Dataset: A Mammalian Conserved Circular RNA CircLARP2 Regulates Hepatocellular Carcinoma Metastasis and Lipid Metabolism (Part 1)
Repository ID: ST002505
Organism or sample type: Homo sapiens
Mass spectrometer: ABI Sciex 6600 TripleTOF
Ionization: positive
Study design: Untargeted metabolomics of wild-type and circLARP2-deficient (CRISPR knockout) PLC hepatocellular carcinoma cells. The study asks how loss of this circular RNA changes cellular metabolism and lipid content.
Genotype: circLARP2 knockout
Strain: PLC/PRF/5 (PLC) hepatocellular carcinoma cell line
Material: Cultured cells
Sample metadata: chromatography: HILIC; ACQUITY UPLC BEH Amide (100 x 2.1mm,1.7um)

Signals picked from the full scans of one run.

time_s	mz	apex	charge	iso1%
265	248.042	2.3e3	-	-
266	159.043	3.9e3	-	-
266	85.836	2.5e3	-	-
267	69.069	1.8e4	1	10
267	301.142	1.3e4	1	17
267	247.175	6.8e3	-	-
267	230.069	5.5e3	-	-
267	432.234	4.3e3	1	26
267	292.196	3.3e3	1	18
267	176.067	2.9e3	-	-
267	176.875	2.7e3	-	-
267	176.137	2.7e3	-	-
267	339.095	2.5e3	-	-
267	175.117	2.3e3	-	-
268	203.052	7.3e3	1	8
268	196.083	2.5e3	-	-
268	178.084	7.0e3	1	15
268	276.047	3.3e3	-	-
269	178.086	6.0e3	1	18
269	234.037	3.8e3	-	-
269	211.074	2.2e3	-	-
270	279.064	1.1e4	-	-
270	335.213	7.7e3	-	-
270	435.267	3.4e3	-	-
271	256.093	1.8e4	-	-
271	262.089	1.6e4	-	-
271	232.168	8.4e3	-	-
271	197.021	7.7e3	-	-
271	217.465	6.9e3	1	12
271	85.028	6.7e3	-	-
271	126.054	4.6e3	-	-
271	465.169	3.2e3	-	-
271	318.012	2.4e3	-	-
271	238.094	2.2e3	-	-
272	168.065	1.7e4	1	8
272	222.095	1.7e4	-	-
272	397.075	7.1e3	-	-
272	286.107	6.1e3	-	-
272	181.045	5.7e3	-	-
272	223.970	4.8e3	1	11
272	247.055	3.1e3	-	-
272	355.155	3.0e3	1	36
272	231.080	2.6e3	-	-
272	259.248	2.4e3	-	-
272	144.065	8.5e3	-	-
272	96.044	2.5e3	-	-
273	568.288	6.5e3	1	35
273	286.103	4.3e3	1	24
273	354.199	2.5e3	-	-
273	435.031	2.1e3	1	30
274	296.029	1.1e4	1	13
274	309.136	2.6e3	-	-
274	184.095	8.7e3	1	11
274	319.096	2.9e3	-	-
274	90.054	2.7e3	-	-
274	456.119	2.0e3	-	-
275	254.147	1.3e4	-	-
275	264.082	3.1e3	-	-
276	254.149	1.1e4	1	18
276	102.055	7.7e3	-	-
276	337.054	5.6e3	-	-
276	87.025	4.5e3	-	-
276	229.154	3.1e3	-	-
276	92.049	2.8e3	-	-
276	237.180	2.3e3	-	-
276	355.150	2.5e3	-	-
276	263.142	2.4e3	-	-
276	85.909	2.1e3	-	-
277	152.054	6.9e3	-	-
277	136.650	4.7e3	-	-
277	273.134	3.6e3	-	-
277	359.034	2.5e3	-	-
277	520.510	2.4e3	-	-
277	255.150	2.4e3	-	-
277	232.047	2.2e3	-	-
277	119.059	2.1e3	-	-
278	246.131	1.2e4	1	17
278	98.974	6.2e3	-	-
278	135.026	6.1e3	-	-
278	344.062	3.3e3	-	-
278	61.011	2.2e3	-	-
278	94.064	1.4e4	1	9
278	102.090	1.4e4	1	10
278	225.968	8.2e3	-	-
278	209.996	7.8e3	-	-
278	194.022	7.1e3	-	-
278	188.003	4.3e3	-	-
278	248.026	3.5e3	-	-
278	221.090	3.4e3	-	-
278	140.000	2.3e3	-	-
278	184.072	2.3e3	-	-
278	274.118	2.2e3	-	-
278	223.036	2.1e3	-	-
279	151.062	1.1e4	-	-
279	232.170	7.8e3	-	-
279	188.006	3.1e3	-	-
279	84.080	3.0e3	-	-
279	161.127	1.1e4	-	-
279	144.101	1.1e4	1	13
279	149.024	2.2e3	-	-
